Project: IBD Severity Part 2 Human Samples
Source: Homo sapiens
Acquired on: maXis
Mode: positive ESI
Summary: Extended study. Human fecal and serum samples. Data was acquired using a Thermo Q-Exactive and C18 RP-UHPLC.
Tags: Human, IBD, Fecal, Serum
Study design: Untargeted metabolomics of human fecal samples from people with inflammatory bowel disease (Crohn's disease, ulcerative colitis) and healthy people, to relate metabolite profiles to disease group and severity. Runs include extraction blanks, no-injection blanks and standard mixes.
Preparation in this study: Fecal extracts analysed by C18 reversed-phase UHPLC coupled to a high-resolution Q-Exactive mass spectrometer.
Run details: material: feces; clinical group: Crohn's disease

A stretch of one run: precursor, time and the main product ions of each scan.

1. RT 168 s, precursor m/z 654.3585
mass_to_charge = np.array([75.045,126.053,220.933,530.793,573.802,581.323,581.820,582.324,622.025,652.237])
intensity = np.array([118,72,80,89,82,1000,279,308,68,108])

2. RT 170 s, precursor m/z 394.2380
mass_to_charge = np.array([72.080,84.083,102.057,129.102,136.076,177.106,185.164,216.086,232.127,332.195])
intensity = np.array([620,620,605,791,1000,574,698,713,543,613])

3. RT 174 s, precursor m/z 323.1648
mass_to_charge = np.array([96.081,105.067,124.076,125.005,136.076,137.058,164.073,205.021,223.031,241.037])
intensity = np.array([142,77,1000,73,207,109,98,80,81,80])

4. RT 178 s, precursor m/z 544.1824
mass_to_charge = np.array([110.070,116.071,120.081,138.091,313.132,385.088,403.096,477.233,478.236,499.230])
intensity = np.array([72,58,60,157,67,87,408,1000,208,69])

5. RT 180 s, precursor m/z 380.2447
mass_to_charge = np.array([72.083,86.096,143.118,156.113,171.113,173.128,175.118,189.087,287.103,347.126])
intensity = np.array([217,228,1000,99,126,114,406,194,105,173])

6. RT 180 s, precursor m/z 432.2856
mass_to_charge = np.array([86.095,89.060,120.081,130.064,133.086,136.078,183.119,188.070,270.119,315.133])
intensity = np.array([203,1000,179,166,539,215,145,148,152,161])

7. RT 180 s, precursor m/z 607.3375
mass_to_charge = np.array([173.129,189.089,201.124,215.139,233.146,258.111,270.143,288.154,357.174,371.192])
intensity = np.array([1000,119,352,235,280,229,165,186,153,169])

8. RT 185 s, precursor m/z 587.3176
mass_to_charge = np.array([86.096,181.098,329.187,457.232,521.258,522.262,538.224,543.242,544.244,558.016])
intensity = np.array([74,66,93,75,1000,238,102,210,95,70])

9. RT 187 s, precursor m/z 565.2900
mass_to_charge = np.array([86.096,120.079,130.109,145.043,222.118,244.094,267.105,404.998,436.102,565.282])
intensity = np.array([96,38,40,45,43,50,51,37,46,1000])

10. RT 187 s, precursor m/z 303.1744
mass_to_charge = np.array([86.096,96.082,107.074,120.080,121.087,124.076,135.104,136.113,138.092,180.103])
intensity = np.array([156,103,103,357,367,960,118,133,259,1000])

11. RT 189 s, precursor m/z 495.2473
mass_to_charge = np.array([70.066,86.097,110.071,133.073,136.075,184.154,188.069,189.084,437.237,495.243])
intensity = np.array([119,148,83,74,147,78,81,79,372,1000])

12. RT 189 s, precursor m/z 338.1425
mass_to_charge = np.array([94.041,120.082,137.062,169.059,183.066,184.075,185.081,211.062,228.065,229.078])
intensity = np.array([104,160,115,100,225,1000,123,270,227,153])

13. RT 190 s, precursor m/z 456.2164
mass_to_charge = np.array([102.056,110.074,120.081,136.081,170.095,184.112,212.107,288.121,294.160,295.165])
intensity = np.array([52,92,58,43,239,116,239,42,1000,200])

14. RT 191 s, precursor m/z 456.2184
mass_to_charge = np.array([70.066,86.094,120.081,129.101,170.095,184.111,212.106,294.159,295.164,296.167])
intensity = np.array([85,81,115,81,225,242,144,1000,175,77])

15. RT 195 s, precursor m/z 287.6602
mass_to_charge = np.array([96.081,124.076,127.021,145.043,162.091,166.086,179.067,219.113,220.116,262.156])
intensity = np.array([77,635,79,83,89,246,87,1000,112,94])

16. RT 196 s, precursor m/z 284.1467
mass_to_charge = np.array([106.066,120.081,124.076,132.081,145.075,159.091,162.093,166.087,204.090,219.112])
intensity = np.array([274,276,777,141,151,297,260,363,152,1000])

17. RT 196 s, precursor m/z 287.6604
mass_to_charge = np.array([124.076,125.006,127.021,145.044,162.092,166.086,179.068,219.114,220.116,262.155])
intensity = np.array([860,100,73,75,100,236,98,1000,121,128])

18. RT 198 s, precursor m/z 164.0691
mass_to_charge = np.array([84.081,102.039,110.036,117.045,122.038,123.045,129.045,130.054,141.071,152.063])
intensity = np.array([134,142,183,305,234,1000,190,271,143,151])

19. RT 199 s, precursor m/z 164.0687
mass_to_charge = np.array([84.963,100.033,117.042,119.045,121.046,122.039,123.044,129.044,130.051,160.075])
intensity = np.array([149,143,275,179,204,284,1000,387,138,143])

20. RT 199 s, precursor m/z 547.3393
mass_to_charge = np.array([86.096,89.060,90.063,131.073,133.086,136.077,177.114,215.139,319.242,337.253])
intensity = np.array([119,1000,144,109,799,137,280,274,120,92])

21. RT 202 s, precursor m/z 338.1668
mass_to_charge = np.array([89.060,99.044,166.085,303.146,305.160,331.175,335.150,335.655,336.155,338.162])
intensity = np.array([101,137,64,81,79,64,71,290,115,1000])

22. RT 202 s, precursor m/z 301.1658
mass_to_charge = np.array([107.062,115.075,123.075,127.021,144.080,153.084,169.071,180.103,248.105,262.117])
intensity = np.array([263,384,337,786,460,1000,806,504,288,400])

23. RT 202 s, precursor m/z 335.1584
mass_to_charge = np.array([86.097,161.065,166.086,180.065,203.073,277.095,291.131,313.140,331.177,335.153])
intensity = np.array([111,197,85,77,100,189,311,284,88,1000])

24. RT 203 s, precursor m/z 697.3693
mass_to_charge = np.array([70.064,86.096,285.146,313.233,370.140,384.150,488.165,511.215,611.709,697.362])
intensity = np.array([40,30,41,29,40,34,28,28,28,1000])

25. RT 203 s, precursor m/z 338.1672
mass_to_charge = np.array([161.068,172.082,260.032,269.103,292.104,292.905,310.151,335.658,336.155,338.162])
intensity = np.array([172,186,183,161,251,164,194,197,224,1000])

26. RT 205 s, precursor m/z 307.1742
mass_to_charge = np.array([120.080,136.075,138.092,152.071,164.071,165.074,169.103,182.078,189.051,305.153])
intensity = np.array([86,653,498,165,1000,221,81,97,75,147])

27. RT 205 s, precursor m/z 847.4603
mass_to_charge = np.array([71.070,89.063,181.026,592.054,644.013,657.665,659.789,845.372,845.444,847.454])
intensity = np.array([17,21,22,17,24,19,16,28,27,1000])

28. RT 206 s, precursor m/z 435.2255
mass_to_charge = np.array([124.078,133.085,185.161,218.126,287.102,410.196,432.209,432.716,433.239,435.222])
intensity = np.array([64,86,61,75,65,67,229,149,99,1000])

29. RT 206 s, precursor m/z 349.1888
mass_to_charge = np.array([89.059,99.044,180.104,259.116,261.130,287.146,303.140,305.160,331.176,347.167])
intensity = np.array([489,520,349,352,425,313,387,722,325,1000])

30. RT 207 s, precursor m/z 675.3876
mass_to_charge = np.array([87.043,89.060,99.043,129.056,133.086,155.070,177.111,287.155,349.185,675.380])
intensity = np.array([249,537,227,125,1000,362,303,155,158,156])

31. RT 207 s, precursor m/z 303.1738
mass_to_charge = np.array([96.081,120.081,121.089,124.076,125.007,131.070,138.091,163.038,180.102,187.085])
intensity = np.array([223,409,342,399,112,109,323,122,1000,101])

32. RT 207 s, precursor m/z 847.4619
mass_to_charge = np.array([133.087,355.652,494.199,665.313,674.583,847.451])
intensity = np.array([18,15,18,20,16,1000])

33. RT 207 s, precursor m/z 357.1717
mass_to_charge = np.array([86.097,183.078,199.181,233.069,251.082,277.094,303.142,335.157,349.182,357.167])
intensity = np.array([111,86,142,73,73,76,82,150,78,1000])

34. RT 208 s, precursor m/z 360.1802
mass_to_charge = np.array([86.097,129.103,130.086,199.182,219.069,305.156,313.109,357.668,358.170,360.175])
intensity = np.array([154,44,48,77,56,57,48,205,65,1000])

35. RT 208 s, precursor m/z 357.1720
mass_to_charge = np.array([86.096,89.059,116.070,161.062,191.072,199.181,204.067,245.185,313.137,335.152])
intensity = np.array([1000,189,163,202,239,346,304,436,179,208])

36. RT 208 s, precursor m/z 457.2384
mass_to_charge = np.array([89.061,133.086,314.091,332.100,333.102,432.207,454.226,454.725,455.232,457.233])
intensity = np.array([40,98,59,241,83,63,268,173,43,1000])

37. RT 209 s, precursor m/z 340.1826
mass_to_charge = np.array([133.089,136.077,137.078,164.071,165.074,182.081,183.082,188.071,306.067,340.179])
intensity = np.array([127,182,241,747,1000,240,225,182,119,806])

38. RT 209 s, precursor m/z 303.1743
mass_to_charge = np.array([110.097,120.081,121.087,124.076,138.093,153.070,162.092,163.035,180.103,213.091])
intensity = np.array([63,322,242,608,199,100,74,68,1000,107])

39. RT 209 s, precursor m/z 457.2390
mass_to_charge = np.array([111.044,133.087,332.097,349.187,432.210,454.224,454.729,455.229,455.728,457.232])
intensity = np.array([38,49,127,48,32,329,267,67,27,1000])

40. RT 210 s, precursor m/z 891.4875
mass_to_charge = np.array([170.062,288.155,332.184,658.764,874.482,891.475])
intensity = np.array([11,11,14,11,11,1000])

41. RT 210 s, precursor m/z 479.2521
mass_to_charge = np.array([120.084,129.104,180.099,217.132,348.159,351.174,476.237,476.739,477.233,479.247])
intensity = np.array([48,48,58,46,53,46,374,236,87,1000])

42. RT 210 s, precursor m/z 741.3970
mass_to_charge = np.array([89.060,133.086,741.388])
intensity = np.array([6,6,1000])

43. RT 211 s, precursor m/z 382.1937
mass_to_charge = np.array([89.061,99.044,260.128,303.142,305.160,349.178,375.200,379.180,379.683,382.189])
intensity = np.array([17,17,22,24,24,29,31,18,65,1000])

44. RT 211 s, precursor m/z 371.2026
mass_to_charge = np.array([89.059,99.043,129.057,133.085,261.131,303.145,305.164,331.173,347.169,349.181])
intensity = np.array([1000,427,380,540,599,438,525,907,976,746])

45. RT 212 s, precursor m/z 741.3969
mass_to_charge = np.array([155.073,741.388])
intensity = np.array([5,1000])

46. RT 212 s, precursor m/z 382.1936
mass_to_charge = np.array([89.061,99.043,111.044,180.102,181.106,303.170,347.167,379.183,379.683,380.187])
intensity = np.array([265,136,172,1000,121,289,167,161,565,175])

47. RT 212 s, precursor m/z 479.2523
mass_to_charge = np.array([89.060,111.043,133.086,173.079,287.149,349.186,476.237,476.738,477.241,479.247])
intensity = np.array([38,17,62,19,18,19,274,169,60,1000])

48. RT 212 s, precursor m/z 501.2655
mass_to_charge = np.array([89.061,261.131,305.159,476.233,481.193,498.249,498.753,499.209,499.254,501.259])
intensity = np.array([23,19,18,28,17,191,170,17,52,1000])

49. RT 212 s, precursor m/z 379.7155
mass_to_charge = np.array([69.035,124.075,138.091,166.084,180.102,181.106,260.109,303.169,304.174,378.183])
intensity = np.array([117,139,117,122,1000,155,111,477,137,128])

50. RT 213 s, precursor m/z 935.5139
mass_to_charge = np.array([133.088,134.086,243.124,303.171,331.174,884.290,914.533,931.566,932.990,935.503])
intensity = np.array([11,9,15,12,16,9,14,15,9,1000])

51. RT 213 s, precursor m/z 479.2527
mass_to_charge = np.array([89.060,133.087,155.070,349.188,454.716,476.237,476.741,477.241,477.741,479.247])
intensity = np.array([33,46,18,16,17,237,180,45,18,1000])

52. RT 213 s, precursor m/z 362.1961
mass_to_charge = np.array([89.059,131.074,133.085,187.147,189.051,201.050,217.050,359.685,360.198,362.191])
intensity = np.array([203,59,91,96,57,67,58,109,52,1000])

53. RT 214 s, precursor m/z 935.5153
mass_to_charge = np.array([288.153,331.175,393.192,479.254,572.187,668.075,744.268,932.220,932.288,935.503])
intensity = np.array([11,11,15,15,15,12,16,12,15,1000])

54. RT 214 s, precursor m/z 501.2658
mass_to_charge = np.array([89.059,133.084,217.106,251.127,261.128,377.144,498.249,498.752,499.257,501.259])
intensity = np.array([57,78,25,23,30,29,264,157,58,1000])

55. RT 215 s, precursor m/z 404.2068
mass_to_charge = np.array([69.034,89.059,133.086,305.155,347.166,379.185,391.197,401.196,401.696,404.202])
intensity = np.array([24,33,24,35,18,17,18,42,55,1000])

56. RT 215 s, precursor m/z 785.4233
mass_to_charge = np.array([133.087,785.413])
intensity = np.array([9,1000])

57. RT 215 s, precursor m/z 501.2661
mass_to_charge = np.array([89.060,133.085,177.113,217.106,305.157,349.183,498.251,498.753,499.254,501.259])
intensity = np.array([51,31,17,15,19,14,202,142,39,1000])

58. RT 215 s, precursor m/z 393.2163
mass_to_charge = np.array([87.044,89.059,99.045,133.085,305.155,331.169,347.168,349.183,375.201,391.196])
intensity = np.array([366,1000,642,729,527,486,686,785,575,642])

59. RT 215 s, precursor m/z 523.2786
mass_to_charge = np.array([89.059,133.086,173.076,305.154,349.186,520.262,520.764,521.264,521.770,523.272])
intensity = np.array([15,25,14,14,27,160,87,64,20,1000])

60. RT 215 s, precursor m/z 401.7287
mass_to_charge = np.array([69.034,89.061,99.044,111.045,133.085,260.110,349.189,379.180,391.193,393.215])
intensity = np.array([406,1000,495,684,439,386,375,360,870,479])

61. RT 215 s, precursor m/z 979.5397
mass_to_charge = np.array([177.113,287.149,331.177,535.672,958.559,975.568,976.374,979.530])
intensity = np.array([13,21,9,8,25,18,13,1000])

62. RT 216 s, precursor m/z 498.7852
mass_to_charge = np.array([89.060,133.086,155.069,199.097,217.104,261.132,270.180,305.154,349.184,393.214])
intensity = np.array([656,1000,223,349,593,506,243,464,622,426])

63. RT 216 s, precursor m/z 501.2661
mass_to_charge = np.array([89.060,133.086,217.106,261.126,393.210,498.250,498.754,499.255,499.753,501.260])
intensity = np.array([23,35,15,13,12,179,119,63,18,1000])

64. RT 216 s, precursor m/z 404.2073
mass_to_charge = np.array([86.099,180.100,259.110,303.171,305.163,331.171,401.189,401.689,402.201,404.202])
intensity = np.array([24,50,24,30,37,29,48,55,55,1000])

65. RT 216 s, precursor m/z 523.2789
mass_to_charge = np.array([89.061,133.086,261.134,305.162,349.182,393.215,520.264,520.768,521.270,523.273])
intensity = np.array([46,39,24,23,18,22,115,97,48,1000])

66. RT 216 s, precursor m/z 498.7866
mass_to_charge = np.array([87.043,89.060,133.086,173.081,177.113,217.107,243.122,261.130,305.157,349.182])
intensity = np.array([346,930,1000,335,537,525,464,604,293,314])

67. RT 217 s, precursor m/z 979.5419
mass_to_charge = np.array([133.084,177.109,239.156,594.267,789.122,975.578,976.372,979.529])
intensity = np.array([18,20,15,13,12,17,12,1000])

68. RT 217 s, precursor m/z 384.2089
mass_to_charge = np.array([89.059,248.986,252.090,258.135,259.136,260.129,381.194,381.698,382.197,384.204])
intensity = np.array([88,35,28,70,57,119,31,63,68,1000])

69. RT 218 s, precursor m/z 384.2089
mass_to_charge = np.array([133.083,134.090,136.075,177.111,180.102,258.134,287.114,381.690,382.210,384.205])
intensity = np.array([54,44,53,75,43,114,44,100,75,1000])

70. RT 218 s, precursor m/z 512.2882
mass_to_charge = np.array([89.061,133.087,173.079,177.110,217.106,243.123,261.130,305.157,349.185,393.214])
intensity = np.array([698,1000,456,299,357,294,412,360,464,261])

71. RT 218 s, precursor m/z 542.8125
mass_to_charge = np.array([89.060,133.086,177.113,217.106,261.131,305.159,349.183,393.212,437.236,541.189])
intensity = np.array([490,1000,290,599,387,696,557,565,320,292])

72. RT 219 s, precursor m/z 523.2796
mass_to_charge = np.array([89.060,133.086,177.112,261.132,349.182,393.210,520.263,520.767,521.266,523.272])
intensity = np.array([33,27,13,12,14,12,159,97,35,1000])

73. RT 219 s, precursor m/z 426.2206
mass_to_charge = np.array([89.059,99.044,133.086,180.101,391.199,393.210,423.207,423.708,424.212,426.215])
intensity = np.array([36,17,18,14,17,19,52,59,26,1000])

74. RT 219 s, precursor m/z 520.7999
mass_to_charge = np.array([89.060,133.086,177.111,199.098,217.105,243.123,305.158,349.182,393.209,437.232])
intensity = np.array([712,1000,349,304,317,273,442,511,356,308])

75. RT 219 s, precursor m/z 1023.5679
mass_to_charge = np.array([135.005,243.121,523.272,718.983,767.167,898.823,927.171,1019.616,1023.555])
intensity = np.array([11,11,12,11,12,11,17,13,1000])

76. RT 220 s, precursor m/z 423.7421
mass_to_charge = np.array([89.060,99.043,133.088,180.102,219.116,261.130,304.172,349.186,391.193,422.206])
intensity = np.array([1000,546,480,595,436,431,444,475,546,591])

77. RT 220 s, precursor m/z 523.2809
mass_to_charge = np.array([89.061,133.086,177.113,217.103,243.122,287.150,295.166,520.266,520.767,521.264])
intensity = np.array([734,1000,390,180,174,220,158,992,738,323])

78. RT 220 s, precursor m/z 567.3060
mass_to_charge = np.array([133.086,217.105,261.132,393.209,437.239,564.290,564.791,565.291,565.790,567.298])
intensity = np.array([31,14,15,18,14,140,92,60,21,1000])

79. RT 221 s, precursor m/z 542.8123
mass_to_charge = np.array([89.060,133.086,177.113,217.108,261.131,287.149,305.157,349.184,393.212,534.294])
intensity = np.array([690,1000,243,274,225,175,236,234,184,210])

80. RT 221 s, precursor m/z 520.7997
mass_to_charge = np.array([89.060,111.044,133.086,137.061,177.113,195.125,221.138,243.124,287.148,327.201])
intensity = np.array([773,136,1000,154,243,189,140,244,221,150])

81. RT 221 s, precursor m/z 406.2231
mass_to_charge = np.array([124.076,133.087,166.089,180.101,279.134,363.134,403.713,404.207,404.704,406.219])
intensity = np.array([43,70,32,44,38,32,70,86,74,1000])

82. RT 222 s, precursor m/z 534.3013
mass_to_charge = np.array([89.060,133.086,177.113,199.096,217.103,261.131,305.156,349.183,393.210,437.236])
intensity = np.array([691,1000,277,203,423,406,380,490,425,385])

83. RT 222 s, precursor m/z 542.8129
mass_to_charge = np.array([89.060,133.086,177.113,217.106,261.132,305.157,349.187,393.211,437.235,534.295])
intensity = np.array([891,1000,428,408,423,468,341,427,294,274])

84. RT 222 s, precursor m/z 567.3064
mass_to_charge = np.array([89.060,133.086,177.112,217.104,261.132,305.159,564.291,564.794,565.291,567.299])
intensity = np.array([43,60,16,22,17,15,134,62,64,1000])

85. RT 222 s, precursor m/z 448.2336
mass_to_charge = np.array([111.045,180.102,250.145,252.129,419.230,437.239,445.223,445.718,446.220,448.229])
intensity = np.array([14,16,12,19,13,16,35,57,13,1000])

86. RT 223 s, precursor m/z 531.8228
mass_to_charge = np.array([89.060,133.087,177.112,199.097,261.131,305.157,349.185,393.209,437.239,481.263])
intensity = np.array([1000,982,572,298,508,374,566,651,550,305])

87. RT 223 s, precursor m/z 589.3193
mass_to_charge = np.array([89.060,133.087,261.131,305.158,393.211,586.303,586.805,587.307,587.806,589.312])
intensity = np.array([27,30,14,17,14,154,93,46,19,1000])

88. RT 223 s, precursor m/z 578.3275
mass_to_charge = np.array([89.060,133.086,177.112,261.132,305.158,349.181,393.211,545.287,545.784,553.274])
intensity = np.array([865,1000,421,388,364,421,365,944,362,489])

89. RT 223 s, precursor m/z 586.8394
mass_to_charge = np.array([89.060,133.086,217.105,261.131,305.158,349.185,393.213,437.237,578.318,578.817])
intensity = np.array([416,1000,280,335,385,282,307,297,284,242])

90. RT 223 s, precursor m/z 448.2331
mass_to_charge = np.array([124.078,180.104,240.089,308.117,377.163,391.193,441.171,445.223,445.717,446.178])
intensity = np.array([516,771,420,665,420,489,495,1000,793,596])

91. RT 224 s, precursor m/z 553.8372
mass_to_charge = np.array([89.060,133.086,177.112,217.104,243.124,261.132,305.156,349.184,393.208,437.234])
intensity = np.array([792,1000,336,247,181,297,250,255,323,205])

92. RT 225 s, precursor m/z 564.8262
mass_to_charge = np.array([89.060,133.086,177.112,217.105,261.133,305.159,349.185,393.211,437.237,481.264])
intensity = np.array([719,1000,388,275,364,263,291,312,300,207])

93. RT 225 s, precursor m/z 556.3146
mass_to_charge = np.array([89.060,133.086,177.113,217.104,243.123,261.131,305.159,349.183,393.210,437.236])
intensity = np.array([712,1000,354,227,237,322,248,313,353,283])

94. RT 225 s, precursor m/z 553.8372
mass_to_charge = np.array([89.060,133.086,177.113,217.107,243.122,261.131,305.158,349.183,393.209,437.236])
intensity = np.array([676,1000,324,204,238,326,209,303,288,326])

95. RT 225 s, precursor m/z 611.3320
mass_to_charge = np.array([89.060,133.087,177.112,305.156,393.212,437.236,608.315,608.820,609.318,611.325])
intensity = np.array([41,56,33,33,44,35,209,120,73,1000])

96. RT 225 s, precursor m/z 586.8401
mass_to_charge = np.array([89.060,133.086,177.113,217.104,243.124,261.130,305.159,349.185,393.210,437.238])
intensity = np.array([596,1000,374,176,166,198,233,178,169,172])

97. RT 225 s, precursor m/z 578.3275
mass_to_charge = np.array([89.060,133.087,177.112,217.106,243.122,261.131,305.159,331.172,349.185,437.237])
intensity = np.array([818,1000,517,246,259,301,323,202,280,253])

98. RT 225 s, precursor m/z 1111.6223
mass_to_charge = np.array([289.169,419.222,986.085,1107.661,1108.595,1111.612])
intensity = np.array([20,23,21,33,25,1000])

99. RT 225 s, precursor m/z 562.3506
mass_to_charge = np.array([89.060,133.086,177.112,217.105,261.132,305.155,349.183,393.209,437.235,481.259])
intensity = np.array([676,1000,443,250,311,304,253,399,312,191])

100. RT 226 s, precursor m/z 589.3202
mass_to_charge = np.array([89.060,133.086,177.113,261.132,305.157,437.238,586.303,586.805,587.308,589.312])
intensity = np.array([51,65,19,19,18,17,201,111,55,1000])

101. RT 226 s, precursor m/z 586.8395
mass_to_charge = np.array([89.060,133.086,177.113,217.106,261.131,305.158,349.183,393.209,437.238,578.321])
intensity = np.array([755,1000,409,231,277,219,226,263,218,276])

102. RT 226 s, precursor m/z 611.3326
mass_to_charge = np.array([89.060,133.086,177.112,305.158,349.184,393.211,608.316,608.820,609.317,611.326])
intensity = np.array([53,60,27,26,24,27,174,103,62,1000])

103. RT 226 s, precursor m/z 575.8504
mass_to_charge = np.array([89.060,133.086,155.070,177.112,243.124,261.132,287.149,349.182,393.209,437.236])
intensity = np.array([751,1000,142,308,195,213,192,241,265,275])

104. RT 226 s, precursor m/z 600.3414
mass_to_charge = np.array([89.059,133.087,261.132,287.148,393.212,437.236,481.259,567.301,575.278,597.299])
intensity = np.array([499,1000,278,228,271,309,277,627,297,298])

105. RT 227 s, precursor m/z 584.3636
mass_to_charge = np.array([89.060,133.086,177.112,243.123,261.131,287.148,305.158,349.183,393.210,437.237])
intensity = np.array([685,1000,346,278,410,260,302,306,397,335])

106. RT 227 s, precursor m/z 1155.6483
mass_to_charge = np.array([397.276,1027.713,1135.668,1151.724,1152.692,1153.510,1155.636])
intensity = np.array([13,17,15,16,27,14,1000])

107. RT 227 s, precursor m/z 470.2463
mass_to_charge = np.array([110.071,300.149,304.171,347.170,454.145,467.257,467.293,468.220,468.683,470.243])
intensity = np.array([74,80,78,111,89,83,64,101,72,1000])

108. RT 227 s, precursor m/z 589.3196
mass_to_charge = np.array([89.060,133.086,177.113,305.158,349.183,393.210,586.303,586.805,587.306,589.312])
intensity = np.array([53,58,22,19,20,20,160,93,45,1000])

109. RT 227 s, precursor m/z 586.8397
mass_to_charge = np.array([89.060,133.086,177.112,217.106,261.131,305.157,349.182,393.209,437.235,578.320])
intensity = np.array([843,1000,318,271,283,287,261,277,278,223])

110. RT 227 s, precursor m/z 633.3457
mass_to_charge = np.array([89.060,133.087,261.131,393.210,437.240,630.329,630.832,631.331,631.831,633.339])
intensity = np.array([41,54,27,30,25,177,117,67,32,1000])

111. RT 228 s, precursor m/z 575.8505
mass_to_charge = np.array([87.045,89.060,133.087,177.113,217.105,261.132,305.158,349.186,393.211,437.236])
intensity = np.array([252,913,1000,512,372,222,374,281,467,438])

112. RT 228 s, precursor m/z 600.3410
mass_to_charge = np.array([89.060,133.086,177.114,217.106,261.130,287.148,305.157,349.183,393.208,437.236])
intensity = np.array([618,1000,338,175,174,130,248,187,179,228])

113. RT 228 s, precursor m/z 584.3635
mass_to_charge = np.array([89.060,133.086,177.113,217.105,243.122,261.134,305.157,349.184,393.209,437.232])
intensity = np.array([965,1000,470,244,229,276,386,315,446,290])

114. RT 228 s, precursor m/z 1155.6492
mass_to_charge = np.array([371.161,878.620,892.889,1155.634])
intensity = np.array([44,32,34,1000])

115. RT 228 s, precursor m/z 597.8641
mass_to_charge = np.array([87.045,89.060,133.086,177.112,217.105,243.124,261.134,305.159,349.185,393.212])
intensity = np.array([173,600,1000,326,196,138,248,219,164,216])

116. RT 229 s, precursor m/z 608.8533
mass_to_charge = np.array([89.060,133.086,177.113,217.105,261.131,305.158,393.211,437.237,600.334,600.835])
intensity = np.array([460,1000,373,227,229,224,229,229,451,294])

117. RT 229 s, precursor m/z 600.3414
mass_to_charge = np.array([89.060,133.086,177.112,217.104,243.123,261.131,305.158,349.184,393.209,437.236])
intensity = np.array([663,1000,335,164,190,200,221,193,293,281])

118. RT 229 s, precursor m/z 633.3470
mass_to_charge = np.array([89.060,133.086,177.112,393.210,437.239,622.350,630.330,630.832,631.334,633.338])
intensity = np.array([69,116,69,32,32,32,192,126,64,1000])
